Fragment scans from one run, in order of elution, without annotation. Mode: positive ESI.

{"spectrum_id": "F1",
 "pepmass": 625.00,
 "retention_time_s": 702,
 "peak_list": {"100.0760": 37, "124.0873": 19, "201.0464": 75, "210.1485": 26, "211.1113": 100, "279.0933": 81, "279.1750": 22, "281.1900": 53, "295.1704": 23, "297.1833": 22, "313.1801": 22, "320.2954": 22, "344.3323": 26, "457.3486": 19, "506.3596": 50, "509.3452": 22, "513.2606": 24, "563.5027": 51, "576.3827": 47, "576.8859": 31, "577.5174": 58, "578.5239": 20, "598.3949": 69, "598.8983": 44, "619.3377": 26, "620.4076": 33, "620.9125": 19, "623.3710": 27}}

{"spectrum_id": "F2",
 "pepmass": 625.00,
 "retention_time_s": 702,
 "peak_list": {"100.0758": 32, "124.0868": 20, "201.0468": 80, "210.1487": 26, "211.1117": 100, "279.0940": 74, "281.1906": 53, "295.1692": 25, "297.1845": 24, "313.1792": 25, "320.2950": 22, "344.3313": 31, "443.3329": 22, "457.3494": 23, "506.3592": 40, "509.3441": 20, "513.2599": 29, "554.3714": 18, "563.5025": 47, "576.3845": 54, "576.8845": 30, "577.5183": 59, "578.5208": 22, "598.3966": 70, "598.8976": 37, "619.3370": 29, "620.4089": 32, "623.3708": 33}}

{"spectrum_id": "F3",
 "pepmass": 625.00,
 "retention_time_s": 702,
 "peak_list": {"100.0759": 34, "124.0865": 18, "201.0464": 77, "211.1123": 100, "279.0937": 77, "279.1750": 19, "281.1907": 55, "295.1707": 29, "297.1857": 27, "313.1801": 22, "320.2964": 23, "344.3308": 29, "443.3344": 21, "457.3499": 20, "506.3599": 29, "509.3445": 22, "513.2593": 31, "554.3714": 22, "563.5025": 47, "576.3829": 54, "576.8848": 34, "577.5193": 59, "578.5215": 20, "598.3954": 57, "598.8982": 38, "619.3370": 43, "620.4093": 24, "623.3711": 35}}

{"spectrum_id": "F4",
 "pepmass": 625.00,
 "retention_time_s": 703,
 "peak_list": {"100.0757": 33, "124.0869": 20, "201.0465": 78, "210.1483": 19, "211.1116": 100, "279.0932": 73, "281.1904": 54, "295.1701": 26, "297.1852": 27, "313.1783": 25, "320.2942": 26, "344.3297": 27, "443.3334": 20, "457.3481": 22, "506.3587": 20, "509.3448": 21, "513.2598": 31, "554.3685": 27, "563.5021": 45, "576.3833": 61, "576.8844": 32, "577.5186": 60, "578.5228": 19, "598.3947": 65, "598.8983": 38, "619.3391": 45, "620.4097": 21, "623.3699": 40}}

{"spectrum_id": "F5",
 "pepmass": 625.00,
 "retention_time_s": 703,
 "peak_list": {"95.0856": 19, "100.0754": 36, "124.0867": 22, "201.0458": 87, "210.1481": 20, "211.1118": 100, "279.0933": 83, "281.1899": 49, "295.1703": 32, "297.1857": 30, "313.1802": 30, "320.2952": 26, "332.2978": 19, "344.3307": 31, "443.3344": 23, "457.3501": 25, "513.2595": 28, "554.3704": 36, "563.5032": 50, "576.3828": 69, "576.8854": 47, "577.5193": 68, "578.5223": 21, "598.3953": 56, "598.8978": 32, "619.3390": 49, "620.4100": 19, "623.3707": 34}}

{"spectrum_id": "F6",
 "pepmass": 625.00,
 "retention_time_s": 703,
 "peak_list": {"95.0855": 20, "100.0758": 38, "124.0869": 21, "201.0469": 82, "210.1485": 19, "211.1123": 100, "279.0937": 88, "281.1902": 42, "295.1693": 30, "297.1847": 27, "313.1801": 31, "320.2949": 33, "344.3312": 21, "443.3315": 22, "457.3496": 23, "513.2612": 19, "554.3702": 47, "554.8729": 25, "563.5031": 49, "576.3829": 76, "576.8849": 44, "577.3865": 20, "577.5180": 62, "578.5224": 23, "598.3945": 51, "598.8978": 29, "619.3414": 50, "623.3721": 25}}

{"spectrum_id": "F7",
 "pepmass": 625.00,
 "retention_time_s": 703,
 "peak_list": {"95.0855": 19, "100.0752": 40, "124.0875": 25, "201.0463": 94, "210.1496": 20, "211.1111": 94, "279.0930": 100, "279.1749": 19, "281.1897": 42, "295.1689": 40, "297.1852": 32, "313.1800": 36, "320.2959": 30, "344.3304": 26, "443.3334": 24, "457.3471": 25, "554.3691": 61, "554.8725": 38, "563.5021": 55, "576.3823": 93, "576.8848": 53, "577.3859": 21, "577.5182": 69, "578.5236": 26, "598.3950": 50, "598.8970": 28, "619.3364": 36, "620.4116": 21}}

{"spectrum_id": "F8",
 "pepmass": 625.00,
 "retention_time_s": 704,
 "peak_list": {"100.0761": 35, "124.0871": 23, "201.0468": 100, "211.1118": 91, "279.0937": 95, "279.1745": 23, "281.1895": 42, "295.1704": 39, "297.1855": 32, "313.1802": 42, "320.2953": 33, "344.3311": 19, "427.2111": 22, "443.3338": 31, "457.3492": 26, "487.3596": 19, "554.3699": 76, "554.8716": 42, "555.3704": 18, "563.5031": 53, "576.3827": 98, "576.8834": 60, "577.3862": 26, "577.5193": 73, "578.5250": 20, "598.3952": 50, "598.8985": 27, "619.3391": 27}}

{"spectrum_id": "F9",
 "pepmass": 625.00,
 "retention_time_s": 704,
 "peak_list": {"100.0759": 41, "117.0914": 21, "124.0873": 27, "201.0465": 91, "211.1118": 85, "279.0931": 100, "281.1893": 49, "295.1696": 47, "297.1846": 30, "313.1808": 42, "320.2946": 28, "344.3324": 24, "427.2102": 24, "443.3341": 24, "457.3474": 25, "554.3701": 98, "554.8726": 59, "555.3713": 21, "563.5028": 62, "564.5084": 21, "576.3828": 100, "576.8845": 59, "577.3864": 24, "577.5178": 75, "578.5250": 24, "598.3956": 48, "598.8973": 27, "619.3398": 26}}

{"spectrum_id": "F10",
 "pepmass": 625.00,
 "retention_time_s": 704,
 "peak_list": {"100.0762": 39, "117.0925": 18, "124.0874": 22, "201.0464": 74, "211.1117": 77, "279.0932": 80, "279.1720": 17, "281.1896": 37, "295.1704": 38, "297.1860": 24, "311.1993": 24, "313.1801": 33, "320.2933": 23, "413.3246": 18, "427.2094": 20, "443.3337": 21, "457.3488": 21, "554.3697": 100, "554.8702": 53, "555.3702": 22, "563.5018": 51, "576.3830": 93, "576.8834": 57, "577.3867": 28, "577.5184": 63, "578.5222": 22, "598.3946": 33, "598.8980": 20}}

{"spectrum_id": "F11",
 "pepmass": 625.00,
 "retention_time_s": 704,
 "peak_list": {"100.0760": 31, "117.0920": 15, "124.0869": 17, "201.0467": 74, "211.1113": 55, "279.0936": 74, "279.1744": 18, "281.1887": 32, "295.1706": 31, "297.1841": 21, "311.1995": 23, "313.1809": 31, "320.2938": 19, "332.2950": 16, "427.2104": 15, "443.3345": 20, "457.3499": 15, "554.3698": 100, "554.8717": 53, "555.3723": 23, "563.5029": 43, "576.3835": 84, "576.8850": 48, "577.3833": 19, "577.5180": 61, "578.5241": 18, "598.3948": 24, "598.8978": 15}}

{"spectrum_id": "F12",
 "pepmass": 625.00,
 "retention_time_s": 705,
 "peak_list": {"100.0760": 25, "117.0916": 14, "124.0876": 18, "201.0465": 62, "211.1114": 52, "279.0942": 64, "281.1893": 30, "284.2944": 16, "295.1695": 25, "297.1871": 14, "311.1986": 20, "313.1816": 23, "320.2958": 18, "321.1479": 15, "358.3483": 14, "427.2122": 15, "443.3336": 16, "457.3484": 18, "554.3700": 100, "554.8718": 57, "555.3723": 22, "563.5030": 37, "576.3834": 75, "576.8840": 42, "577.3843": 20, "577.5183": 49, "578.5219": 19, "598.3959": 20}}

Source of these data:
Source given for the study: cover crops
Sample: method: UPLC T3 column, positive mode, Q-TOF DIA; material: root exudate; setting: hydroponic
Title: CoverCrop RootExudates LCMS/MS DIA
MassIVE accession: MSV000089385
